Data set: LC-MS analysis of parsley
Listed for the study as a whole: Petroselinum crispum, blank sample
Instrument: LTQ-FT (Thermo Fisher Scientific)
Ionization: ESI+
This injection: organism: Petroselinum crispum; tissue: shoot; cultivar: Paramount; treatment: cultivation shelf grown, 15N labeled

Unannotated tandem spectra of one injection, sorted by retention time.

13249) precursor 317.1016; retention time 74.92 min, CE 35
230.9673 8
232.2058 11
233.0728 100

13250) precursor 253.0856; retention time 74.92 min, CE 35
95.0926 2
102.9971 3
125.1187 2
128.9585 13
151.0601 100
152.0318 5
165.0665 3
166.9494 4
197.1002 8
207.1599 4
211.2312 2
211.9453 2
217.1351 3
224.9656 14
235.1867 24
238.1078 17
239.0568 8
244.2386 4

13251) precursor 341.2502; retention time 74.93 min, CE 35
109.0653 2
121.0284 3
135.1322 3
149.1048 3
247.3010 6
305.2246 3
323.2614 100

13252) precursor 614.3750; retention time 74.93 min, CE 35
287.0339 15
303.0031 10
305.2318 9
307.0920 9
352.3949 10
359.3067 9
373.1837 11
433.0447 10
442.0983 12
448.9943 19
456.2877 57
460.3309 27
470.5757 10
479.0250 11
480.0401 24
516.2652 9
526.4278 9
539.2147 14
542.0737 9
544.4442 9
553.4434 19
554.6166 16
555.6685 14
556.5087 10
568.0103 21
569.6631 15
571.2533 15
572.1352 14
576.4813 10
578.2095 17
581.8669 18
583.7048 16
587.4470 12
591.0703 15
595.8828 100
596.7607 51

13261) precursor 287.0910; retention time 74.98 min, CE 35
202.9952 100

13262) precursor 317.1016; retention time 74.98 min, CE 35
231.0650 10
232.0290 7
233.0249 100

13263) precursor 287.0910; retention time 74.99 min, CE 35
203.0387 100
204.0091 13

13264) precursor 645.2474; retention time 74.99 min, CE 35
429.2435 2
441.3349 2
447.3193 11
458.2177 4
459.2525 35
460.2680 3
461.2781 23
477.5581 5
478.5698 20
479.2792 100
490.2614 4
491.2968 41
501.5140 3
509.3558 9
572.3427 2
585.2815 3
594.5816 2
595.2834 13
599.3837 9
612.4990 13
613.3469 53
617.3743 14
626.6149 21
627.4630 89

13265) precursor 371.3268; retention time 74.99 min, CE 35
268.3192 100
353.4077 3

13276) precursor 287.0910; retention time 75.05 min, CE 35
203.0576 100

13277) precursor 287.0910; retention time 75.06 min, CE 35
203.0171 100
204.0315 18

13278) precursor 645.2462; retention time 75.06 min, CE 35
429.2946 2
447.3941 11
458.5474 7
459.2559 34
460.4443 3
461.3865 17
477.4567 3
478.4122 16
479.2859 100
490.5641 6
491.2825 32
501.4486 6
509.3485 8
567.3943 2
595.3212 14
598.7602 2
599.4796 6
612.4631 13
613.3063 52
616.6922 3
617.4816 12
626.6730 32
627.3885 72

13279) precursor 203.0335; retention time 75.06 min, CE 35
131.0681 18
146.9742 43
159.0342 100
175.0628 36

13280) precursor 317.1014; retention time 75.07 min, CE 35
231.0182 8
232.0415 17
233.0887 100
234.0442 96

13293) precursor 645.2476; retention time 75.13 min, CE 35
441.2713 2
447.2903 10
459.2509 38
460.5593 4
461.3388 17
477.2791 4
478.4938 18
479.3190 100
490.4751 5
491.3251 35
501.4279 9
509.2791 8
585.0251 2
594.3237 2
595.3602 12
599.4076 6
612.3157 9
613.3366 49
616.5502 4
617.4681 13
626.3489 13
627.4426 89

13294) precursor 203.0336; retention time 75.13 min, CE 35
131.0579 21
146.9866 42
158.9858 100
174.9986 29

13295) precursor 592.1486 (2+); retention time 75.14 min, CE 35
287.2107 3
449.3201 100
458.1902 20
459.3012 5
460.2181 3
469.3020 4

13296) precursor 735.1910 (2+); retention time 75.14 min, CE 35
350.4324 8
416.1121 5
425.2993 22
427.3746 11
430.1292 6
431.5416 5
441.4453 5
453.5124 19
470.3760 7
479.4486 7
485.2642 5
489.3149 8
507.4800 12
523.3978 46
535.5103 8
551.4874 12
571.3195 9
573.4673 9
592.0612 100
600.5549 20
607.8584 8
613.8054 6
615.9652 6
618.8342 12
649.5380 7
651.9166 6
653.9312 15
681.5775 6
687.6355 7
689.5724 6
691.1670 11
697.3504 17
709.7507 6
716.5079 26
717.6245 48
1277.6119 5

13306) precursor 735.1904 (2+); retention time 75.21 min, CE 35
271.1766 12
315.1059 9
349.3700 12
391.4065 10
402.6264 12
403.2573 9
417.6688 11
425.2795 64
435.4240 10
449.0503 30
453.3144 36
507.5002 21
509.4266 13
523.2725 48
533.5135 20
543.2725 9
551.3862 26
555.6687 20
572.4557 24
592.1223 97
601.2805 28
601.9378 15
620.7744 18
637.4846 14
651.1053 12
677.3777 22
681.5101 17
683.8725 12
685.5583 10
691.4481 15
699.6269 11
702.4221 11
707.4750 19
716.7784 75
717.5502 100
725.4800 21

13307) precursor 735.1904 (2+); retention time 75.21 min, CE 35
592.2304 100

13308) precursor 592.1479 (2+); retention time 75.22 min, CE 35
287.1779 3
449.3325 100
458.1917 16
459.3136 7
460.1179 3
469.5044 6

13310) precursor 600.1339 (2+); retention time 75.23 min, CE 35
457.0829 100
457.7422 5
477.2701 2

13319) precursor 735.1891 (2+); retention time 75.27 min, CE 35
329.0475 7
347.2505 7
353.4536 7
404.8274 8
425.2353 33
443.4157 7
448.7615 13
453.3632 9
469.3198 10
507.4614 17
516.0377 7
517.4898 7
523.4610 39
537.2568 10
551.3784 27
570.6782 8
572.6518 10
573.6196 6
587.7578 7
592.2502 100
593.5423 15
599.3967 8
600.4146 16
601.5751 18
632.1705 8
637.4988 6
648.7351 12
651.2665 9
656.8693 17
659.5195 6
699.3310 12
705.0110 9
711.7209 9
716.2147 32
717.0347 25
717.7855 20

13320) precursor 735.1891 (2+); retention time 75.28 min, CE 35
592.1944 100

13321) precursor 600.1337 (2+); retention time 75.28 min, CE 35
456.5863 26
457.2177 100
477.1548 3

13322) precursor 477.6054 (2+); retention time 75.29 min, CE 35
199.1227 2
201.0019 2
287.1695 8
325.4033 2
326.3092 3
333.0988 4
334.2810 21
335.1927 33
383.2779 3
389.3280 2
396.5944 3
415.4324 4
426.4439 2
441.1053 3
457.1184 100
459.2964 25
460.1830 4
467.4200 3
468.5324 5
469.4203 4
627.2562 2
666.7067 3
669.0891 3

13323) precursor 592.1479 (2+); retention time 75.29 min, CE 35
287.1420 2
449.3752 100
450.2991 4
457.2029 2
457.8551 8
458.6601 15
459.6534 3
460.3918 2
469.4866 4

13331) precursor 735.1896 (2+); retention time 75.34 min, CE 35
425.2283 3
592.2270 100
717.4180 3

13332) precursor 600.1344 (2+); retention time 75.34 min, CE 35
457.0873 100
457.7549 4
477.3361 2

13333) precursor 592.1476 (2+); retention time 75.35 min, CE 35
287.1859 3
449.3300 100
457.8370 13
458.4937 6
459.2626 7
460.8687 2
469.3015 6

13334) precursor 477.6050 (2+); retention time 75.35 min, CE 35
287.1461 8
333.5063 4
334.3422 16
335.3082 21
381.2283 2
383.3526 3
426.2155 4
457.0133 100
459.2180 19
463.0121 2
465.4986 2
466.3552 2
467.4912 3
468.6478 3
469.5114 2

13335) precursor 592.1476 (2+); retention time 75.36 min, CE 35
449.4030 100
457.9747 14
458.9266 11
459.7098 3
469.3521 4
469.9597 2

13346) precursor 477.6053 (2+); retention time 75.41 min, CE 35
179.1481 2
203.2687 4
259.2408 2
265.6968 3
274.9146 4
283.3122 4
286.1806 4
287.1901 14
288.2260 2
291.0960 2
297.2338 2
325.2932 4
333.3808 5
334.3410 25
335.2908 68
346.6757 3
357.5289 2
358.4733 2
383.3516 12
396.6117 3
404.3247 2
406.4816 2
415.1032 5
419.0949 5
426.4132 10
433.0274 6
436.4697 2
441.4933 7
457.1202 100
459.3487 45
460.4086 10
462.3780 2
463.0877 11
468.5677 9
469.3204 7
668.9135 4

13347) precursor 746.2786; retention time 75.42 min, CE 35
295.2064 23
323.4000 42
346.3739 29
363.3524 23
406.0789 27
406.6904 37
454.2963 20
458.4789 39
481.5703 26
489.3009 17
490.4437 16
493.7285 59
510.5491 28
516.5063 28
519.4609 36
520.4832 47
523.5217 23
529.4111 35
532.7521 24
546.1040 22
565.3749 32
573.4142 61
579.7441 20
598.3635 40
614.3751 23
647.8506 21
649.6794 27
650.9053 21
671.9516 16
699.5133 35
710.7914 52
723.2509 92
727.4043 64
728.1700 77
728.8083 100
729.4586 32

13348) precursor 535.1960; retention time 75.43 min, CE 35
163.0264 50
177.0509 57
178.9394 7
202.9548 5
285.1842 9
287.1761 18
291.1934 10
309.2476 8
323.2948 13
341.2397 19
343.0618 11
355.2397 8
373.0171 100
379.0525 6
391.0328 18
392.0016 11
395.9156 5
397.4016 11
421.2698 6
450.1735 4
451.1542 7
453.5166 5
459.3431 9
465.2551 4
476.0995 91
477.3625 9
489.2252 67
491.1100 92
492.2238 13
502.3410 5
503.2806 5
512.2969 4
516.4580 18
517.3467 52
520.2529 24
526.1682 5

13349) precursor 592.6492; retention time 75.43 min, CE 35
287.0913 2
449.3173 100
450.2541 6
457.9045 13
458.5145 9
459.1868 8
460.1649 3
469.4075 5

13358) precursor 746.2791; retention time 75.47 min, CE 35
233.2099 8
314.0529 9
358.8855 8
392.4588 13
422.5046 14
426.3479 13
460.0589 11
475.4830 13
504.9107 17
519.4163 9
528.1212 12
531.4269 17
547.3309 13
551.3284 12
567.4077 31
570.4604 15
584.2816 12
604.4194 15
612.2051 15
617.5537 16
635.7429 21
639.1349 9
641.6877 16
672.2802 16
673.5666 9
675.5707 11
678.8683 12
681.5700 20
699.9493 16
704.3428 20
710.6146 17
713.2438 28
715.4698 24
727.4807 75
728.6107 100
731.3125 9

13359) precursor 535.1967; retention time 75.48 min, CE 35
163.0743 44
177.0711 26
179.0659 10
185.1219 3
195.0001 2
217.0904 2
271.2226 2
287.2307 4
291.1744 8
309.1334 7
323.2200 7
340.2249 3
341.0859 18
343.1617 3
364.2430 2
373.0930 100
387.3644 4
392.3898 2
403.1249 3
405.2421 2
450.9289 4
472.7487 3
474.1330 6
475.1226 2
476.2313 35
477.3090 5
489.2062 45
490.1608 4
491.2176 35
492.2170 4
498.2222 3
499.2710 7
502.1268 5
516.8385 25
517.5272 16
520.1400 21

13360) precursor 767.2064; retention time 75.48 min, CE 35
291.2320 2
411.1909 8
573.1357 100
722.1703 2
723.2787 8
749.4996 2

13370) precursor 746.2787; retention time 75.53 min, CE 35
345.3188 11
382.3129 13
395.2153 14
422.2775 10
431.6997 16
465.2230 33
484.2203 19
513.7332 20
516.2804 13
517.5959 14
519.4617 57
520.3130 18
523.6806 21
533.8264 12
547.4877 11
552.1273 18
559.7097 14
564.5078 18
572.8395 9
581.1619 9
599.7612 16
601.3029 25
612.6534 15
617.7365 21
633.7128 18
640.0868 28
655.6386 14
657.3502 24
685.5153 17
688.5864 11
695.8740 9
699.3849 28
700.8297 21
708.0464 10
727.4963 93
728.4745 100
